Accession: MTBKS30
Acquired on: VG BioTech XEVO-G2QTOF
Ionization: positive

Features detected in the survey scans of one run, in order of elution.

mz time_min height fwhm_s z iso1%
620.322 6.57 2.1e2 3 - -
223.989 6.57 1.2e2 5 - -
91.504 6.57 1.1e2 4 - -
199.168 6.57 1.1e2 3 - -
190.956 6.57 2.4e2 3 - -
139.988 6.57 2.2e2 2 - -
197.155 6.57 1.6e2 3 - -
158.002 6.58 1.8e2 5 - -
529.210 6.58 1.2e2 3 - -
525.189 6.58 1.1e2 6 - -
111.521 6.58 2.3e2 1 - -
525.178 6.58 2.0e2 3 - -
185.154 6.59 1.9e2 2 - -
623.204 6.59 1.1e2 4 - -
169.975 6.60 2.1e2 8 - -
539.167 6.60 1.6e2 4 - -
431.186 6.61 1.9e2 4 - -
581.259 6.61 1.5e2 4 - -
277.215 6.61 1.5e2 5 - -
475.174 6.63 4.8e2 4 - -
316.102 6.63 3.9e2 4 - -
334.082 6.63 3.9e2 7 1 28
304.572 6.63 2.8e2 5 - -
1054.391 6.63 2.6e2 4 - -
450.203 6.63 2.1e2 4 - -
513.209 6.63 2.0e2 11 - -
1059.367 6.63 1.6e2 4 - -
1053.368 6.64 3.6e2 3 - -
326.089 6.64 3.4e2 5 - -
538.170 6.64 2.8e2 5 - -
324.093 6.64 2.3e2 8 - -
530.170 6.64 1.9e2 4 - -
333.584 6.65 4.5e2 6 - -
332.087 6.65 4.1e2 3 - -
468.237 6.65 3.5e2 9 - -
184.984 6.65 2.9e2 8 - -
130.051 6.67 1.5e2 7 - -
325.095 6.68 2.0e2 3 - -
421.245 6.68 1.7e2 5 - -
251.137 6.72 1.7e2 4 - -
449.115 6.72 1.4e2 4 - -
651.296 6.73 2.2e2 4 - -
721.391 6.73 1.1e2 2 - -
496.195 6.73 3.1e2 2 - -
90.505 6.73 2.8e2 2 - -
540.227 6.74 1.9e2 4 - -
183.138 6.74 1.4e2 4 - -
293.207 6.74 1.4e2 4 - -
186.984 6.74 1.3e2 3 - -
223.985 6.74 1.3e2 5 - -
586.276 6.74 2.4e2 2 - -
171.992 6.74 1.2e2 8 - -
128.947 6.75 1.8e2 1 - -
182.984 6.75 1.4e2 1 - -
542.218 6.75 3.2e2 2 - -
579.178 6.75 2.9e2 1 1 53
503.210 6.75 1.3e2 2 - -
586.298 6.75 1.2e2 2 - -
169.979 6.75 2.0e2 10 - -
579.194 6.76 1.8e2 3 - -
171.149 6.76 1.2e2 6 - -
496.206 6.76 3.7e2 2 - -
528.197 6.76 3.0e2 3 - -
540.238 6.76 2.5e2 1 - -
558.227 6.76 1.2e2 2 - -
171.135 6.76 1.7e2 3 - -
542.230 6.77 3.1e2 3 - -
449.105 6.77 1.8e2 3 - -
130.048 6.77 1.5e2 2 - -
90.505 6.77 2.4e2 3 - -
511.194 6.77 1.5e2 2 - -
102.032 6.77 1.3e2 3 - -
586.283 6.78 1.2e2 2 - -
528.193 6.78 4.2e2 2 - -
223.988 6.78 2.3e2 2 - -
182.957 6.78 1.2e2 2 - -
558.258 6.78 3.9e2 2 - -
523.212 6.78 2.2e2 1 - -
182.984 6.78 1.4e2 4 - -
163.041 6.79 2.2e2 1 - -
128.951 6.79 2.1e2 1 - -
648.218 6.79 1.5e2 14 - -
158.004 6.79 1.1e2 3 - -
579.175 6.79 2.3e2 2 - -
171.991 6.79 2.0e2 2 - -
131.533 6.79 1.2e2 2 - -
171.150 6.79 1.4e2 5 - -
111.521 6.80 2.3e2 2 - -
586.273 6.80 1.6e2 2 - -
186.955 6.80 2.3e2 3 - -
355.098 6.80 1.3e2 2 - -
171.140 6.80 1.6e2 3 - -
149.930 6.80 1.5e2 2 - -
89.506 6.80 1.4e2 1 - -
102.034 6.81 1.6e2 1 - -
147.931 6.81 1.6e2 2 - -
510.187 6.81 2.3e2 5 - -
449.104 6.81 1.4e2 1 - -
158.001 6.81 1.2e2 3 - -
153.131 6.81 1.2e2 1 - -
249.183 6.81 1.1e2 2 - -
139.987 6.82 2.1e2 2 - -
449.112 6.82 1.7e2 2 - -
421.235 6.82 1.1e2 2 - -
112.519 6.82 2.0e2 2 - -
169.975 6.82 1.8e2 2 - -
493.173 6.82 1.7e2 5 - -
128.950 6.83 1.6e2 2 - -
510.162 6.83 1.1e2 3 - -
130.048 6.83 2.4e2 2 - -
211.171 6.83 1.2e2 2 - -
184.985 6.84 4.3e2 1 - -
91.503 6.84 2.0e2 5 - -
607.162 6.84 2.4e2 2 - -
153.131 6.84 1.9e2 1 - -
142.125 6.84 1.8e2 3 - -
519.211 6.84 1.2e2 3 - -
139.990 6.85 2.1e2 5 - -
153.124 6.85 1.7e2 3 - -
493.191 6.85 1.5e2 4 - -
186.986 6.85 1.3e2 5 - -
648.196 6.85 1.2e2 4 - -
190.958 6.85 1.8e2 2 - -
541.219 6.85 1.5e2 2 - -
186.980 6.85 1.6e2 2 - -
293.206 6.85 1.1e2 4 - -
251.138 6.88 1.9e2 3 - -
186.958 6.88 1.8e2 4 - -
188.956 6.88 1.5e2 3 - -
148.060 6.88 1.3e2 7 - -
184.990 6.88 1.8e2 2 - -
171.137 6.88 1.4e2 5 - -
90.505 6.89 2.4e2 5 - -
630.276 6.89 2.4e2 1 - -
184.982 6.89 2.3e2 4 - -
586.223 6.89 1.2e2 1 - -
147.077 6.89 1.2e2 6 - -
198.182 6.90 2.3e2 2 - -
102.034 6.90 1.4e2 6 - -
128.106 6.91 1.1e2 6 - -
175.148 6.91 1.4e2 2 - -
441.305 6.91 2.1e2 3 - -
229.198 6.91 1.5e2 3 - -
525.231 6.91 1.3e2 2 - -
128.951 6.92 1.8e2 3 - -
295.224 6.92 1.6e2 2 - -
672.353 6.92 1.6e2 2 - -
184.984 6.92 3.5e2 6 - -
169.976 6.92 1.8e2 3 - -
293.211 6.92 1.4e2 3 - -
167.142 6.92 1.3e2 2 - -
267.195 6.92 1.1e2 2 - -
689.348 6.93 2.7e2 3 1 51
190.957 6.93 2.1e2 3 - -
110.015 6.93 1.7e2 2 - -
139.986 6.93 1.6e2 6 - -
181.121 6.93 2.5e2 2 - -
153.127 6.93 1.8e2 3 - -
193.161 6.93 1.3e2 4 - -
211.172 6.94 1.5e2 4 - -
201.162 6.94 1.4e2 4 - -
527.188 6.94 1.6e2 2 - -
131.535 6.94 1.5e2 1 - -
113.017 6.94 1.3e2 6 - -
188.956 6.95 1.6e2 2 - -
171.992 6.95 1.3e2 4 - -
184.991 6.95 2.0e2 3 - -
648.205 6.95 2.0e2 2 - -
449.103 6.95 1.7e2 3 - -
229.202 6.95 1.3e2 2 - -
169.974 6.96 1.2e2 2 - -
253.212 6.96 1.1e2 3 - -
111.520 6.97 2.6e2 6 - -
158.151 6.97 3.9e2 3 - -
90.504 6.97 2.8e2 2 - -
91.503 6.97 1.7e2 2 - -
147.928 6.97 1.4e2 2 - -
449.107 6.98 1.8e2 1 - -
163.041 6.99 2.0e2 4 - -
113.057 6.99 1.7e2 2 - -
158.000 6.99 1.6e2 4 - -
149.931 6.99 1.6e2 3 - -
128.107 6.99 1.5e2 2 - -
163.037 6.99 2.0e2 5 - -
139.987 6.99 2.8e2 6 - -
131.531 6.99 1.4e2 1 - -
149.131 7.00 1.1e2 2 - -
112.518 7.00 1.7e2 5 - -
648.218 7.00 1.4e2 2 - -
211.167 7.00 1.3e2 4 - -
186.956 7.01 2.2e2 14 - -
199.167 7.01 1.4e2 3 - -
148.062 7.01 1.4e2 1 - -
128.947 7.01 1.3e2 3 - -
558.251 7.01 1.1e2 5 - -
223.061 7.02 1.8e2 3 - -
223.989 7.02 1.6e2 5 - -
527.203 7.02 1.5e2 3 - -
295.230 7.03 1.7e2 3 - -
185.152 7.03 1.3e2 4 - -
110.020 7.05 4.2e2 4 - -
154.991 7.05 1.5e2 7 - -
139.990 7.06 2.0e2 3 - -
102.034 7.06 1.5e2 3 - -
140.995 7.06 1.1e2 4 - -
184.985 7.06 3.3e2 5 - -
130.966 7.06 2.5e2 5 - -
169.976 7.06 2.0e2 10 - -
251.143 7.06 1.4e2 2 - -
253.217 7.07 1.3e2 5 - -
199.172 7.07 1.5e2 3 - -
128.108 7.07 1.4e2 2 - -
149.932 7.07 1.3e2 1 - -
141.958 7.07 1.1e2 2 - -
171.151 7.07 1.1e2 3 - -
214.090 7.08 3.4e2 2 - -
449.107 7.08 2.0e2 1 - -
648.205 7.08 1.7e2 1 - -
293.210 7.08 1.5e2 2 - -
156.991 7.08 1.4e2 3 - -
186.985 7.09 1.7e2 2 - -
147.118 7.09 1.2e2 1 - -
214.088 7.09 1.9e2 3 - -
90.509 7.09 1.7e2 1 - -
184.987 7.10 2.9e2 3 - -
183.135 7.10 1.8e2 1 - -
197.155 7.10 1.7e2 2 - -
185.154 7.11 1.3e2 3 - -
113.017 7.11 1.5e2 3 - -
293.214 7.11 1.1e2 2 - -
111.522 7.11 2.8e2 3 - -
343.229 7.11 1.6e2 3 - -
130.969 7.12 1.9e2 1 - -
147.116 7.12 1.1e2 2 - -
130.053 7.12 1.1e2 2 - -
142.123 7.13 2.9e2 12 - -
153.126 7.13 1.4e2 3 - -
182.984 7.13 1.4e2 2 - -
237.186 7.13 1.1e2 2 - -
167.146 7.13 1.2e2 2 - -
128.108 7.13 1.2e2 2 - -
102.034 7.14 1.4e2 2 - -
148.060 7.14 1.5e2 4 - -
541.205 7.15 3.3e2 3 - -
199.169 7.15 2.1e2 5 - -
223.990 7.15 1.6e2 3 - -
186.983 7.15 2.1e2 2 - -
355.104 7.15 1.3e2 4 - -
147.932 7.16 1.7e2 2 - -
128.949 7.16 1.4e2 2 - -
182.989 7.16 1.2e2 2 - -
163.039 7.17 2.6e2 5 - -
184.985 7.17 4.5e2 7 - -
130.049 7.17 1.8e2 7 - -
149.928 7.18 1.8e2 2 - -
648.214 7.18 1.3e2 7 - -
184.981 7.19 2.6e2 4 - -
128.108 7.19 1.3e2 2 - -
111.521 7.19 2.8e2 1 - -
151.035 7.19 1.1e2 3 - -
295.228 7.20 1.8e2 5 - -
182.987 7.20 1.5e2 3 - -
171.992 7.20 1.2e2 4 - -
527.195 7.21 1.9e2 4 - -
153.129 7.21 1.6e2 3 - -
167.142 7.21 1.5e2 6 - -
160.095 7.23 1.2e2 3 - -
186.956 7.23 2.3e2 6 - -
185.150 7.23 1.3e2 6 - -
130.966 7.24 2.2e2 4 - -
128.951 7.24 1.3e2 5 - -
89.505 7.24 1.7e2 2 - -
251.139 7.24 1.5e2 3 - -
156.990 7.24 1.4e2 7 - -
253.212 7.25 1.2e2 3 - -
139.986 7.26 2.4e2 4 - -
113.016 7.26 1.8e2 4 - -
110.020 7.26 3.7e2 5 - -
648.206 7.26 1.4e2 2 - -
160.098 7.26 1.4e2 2 - -
154.964 7.26 1.2e2 1 - -
128.948 7.27 1.7e2 1 - -
188.955 7.27 1.4e2 7 - -
182.964 7.27 1.2e2 2 - -
158.004 7.27 2.3e2 1 - -
163.039 7.27 2.3e2 5 - -
343.296 7.27 2.2e2 3 - -
111.521 7.27 2.5e2 6 - -
169.974 7.28 2.0e2 2 - -
224.165 7.28 1.6e2 2 - -
204.134 7.29 1.9e2 2 - -
142.122 7.29 3.2e2 7 - -
139.987 7.29 2.6e2 5 - -
153.128 7.29 1.7e2 6 - -
199.166 7.29 1.6e2 6 - -
197.151 7.29 1.4e2 3 - -
211.165 7.30 1.2e2 2 - -
186.958 7.30 2.1e2 3 - -
182.959 7.30 1.4e2 2 - -
171.146 7.30 1.3e2 1 - -
158.001 7.31 2.2e2 3 - -
228.263 7.31 1.2e2 1 - -
90.505 7.31 3.4e2 3 - -
190.958 7.31 1.1e2 3 - -
128.108 7.32 1.6e2 2 - -
251.137 7.32 2.4e2 2 - -
251.197 7.32 1.3e2 1 - -
225.186 7.32 1.3e2 3 - -
169.981 7.32 1.1e2 2 - -
228.271 7.33 1.5e2 2 - -
381.077 7.33 1.2e2 6 - -
163.040 7.33 2.8e2 3 - -
184.989 7.33 2.3e2 2 - -
110.015 7.33 1.7e2 2 - -
102.033 7.33 1.6e2 5 - -
197.157 7.33 1.5e2 2 - -
199.174 7.34 1.8e2 3 - -
149.929 7.34 1.5e2 3 - -
269.207 7.34 1.6e2 2 - -
158.004 7.34 1.6e2 1 - -
223.989 7.34 1.4e2 2 - -
176.092 7.34 1.1e2 2 - -
91.504 7.34 1.7e2 2 - -
156.992 7.34 1.4e2 2 - -
112.518 7.35 2.0e2 1 - -
230.248 7.35 3.9e2 2 - -
251.142 7.36 1.7e2 3 - -
94.045 7.36 1.2e2 2 - -
199.168 7.36 1.1e2 1 - -
648.216 7.36 1.8e2 1 - -
449.106 7.36 1.8e2 4 - -
113.016 7.36 1.6e2 2 - -
169.977 7.36 1.9e2 10 - -
182.965 7.36 1.4e2 2 - -
184.985 7.37 3.9e2 4 - -
130.047 7.37 2.0e2 1 - -
213.181 7.37 1.7e2 4 - -
171.992 7.37 1.1e2 2 - -
199.988 7.37 1.2e2 3 - -
163.040 7.38 1.9e2 3 - -
293.215 7.38 1.6e2 3 - -
158.960 7.38 4.7e2 8 - -
130.051 7.38 2.0e2 3 - -
111.524 7.38 1.5e2 2 - -
128.105 7.38 1.5e2 3 - -
634.292 7.41 3.7e2 2 - -
635.304 7.41 3.0e2 2 - -
223.991 7.41 1.5e2 2 - -
251.206 7.41 1.5e2 3 - -
253.215 7.41 1.6e2 5 - -
149.930 7.42 1.6e2 3 - -
158.000 7.42 1.2e2 4 - -
185.157 7.42 1.1e2 2 - -
251.136 7.42 1.3e2 3 - -
148.059 7.43 1.6e2 6 - -
223.093 7.43 1.6e2 3 - -
163.038 7.44 2.8e2 4 - -
251.198 7.44 1.6e2 4 - -
223.098 7.45 1.7e2 3 - -
197.152 7.45 1.3e2 4 - -
165.982 7.45 1.4e2 3 - -
112.520 7.45 1.3e2 3 - -
91.507 7.45 1.2e2 3 - -
113.018 7.46 1.7e2 3 - -
245.080 7.46 1.2e2 3 - -
449.231 7.46 4.0e2 5 - -
90.506 7.47 3.7e2 2 - -
102.034 7.47 1.9e2 2 - -
149.929 7.47 1.9e2 1 - -
128.107 7.47 1.4e2 2 - -
484.269 7.48 1.3e2 2 - -
178.057 7.48 1.7e2 5 - -
186.982 7.48 1.7e2 3 - -
128.949 7.48 1.5e2 3 - -
450.236 7.48 1.5e2 2 - -
505.193 7.48 1.2e2 3 - -
131.533 7.49 1.2e2 6 - -
512.298 7.49 2.1e2 2 - -
111.521 7.50 3.1e2 3 - -
130.046 7.50 2.0e2 3 - -
195.992 7.50 1.6e2 1 - -
156.993 7.50 1.5e2 3 - -
224.166 7.50 1.6e2 2 - -
223.990 7.50 1.3e2 1 - -
169.975 7.50 2.1e2 2 - -
130.966 7.50 2.0e2 5 - -
188.959 7.50 1.6e2 7 - -
102.034 7.51 2.2e2 1 - -
182.963 7.51 1.1e2 6 - -
177.057 7.51 2.8e2 3 - -
165.128 7.51 1.5e2 2 - -
153.131 7.51 1.2e2 2 - -
171.148 7.52 1.6e2 3 - -
251.143 7.52 2.0e2 3 - -
110.016 7.52 1.7e2 4 - -
149.932 7.52 1.7e2 1 - -
195.997 7.52 1.3e2 1 - -
182.987 7.53 1.3e2 6 - -
142.122 7.53 2.7e2 2 - -
147.075 7.53 1.7e2 1 - -
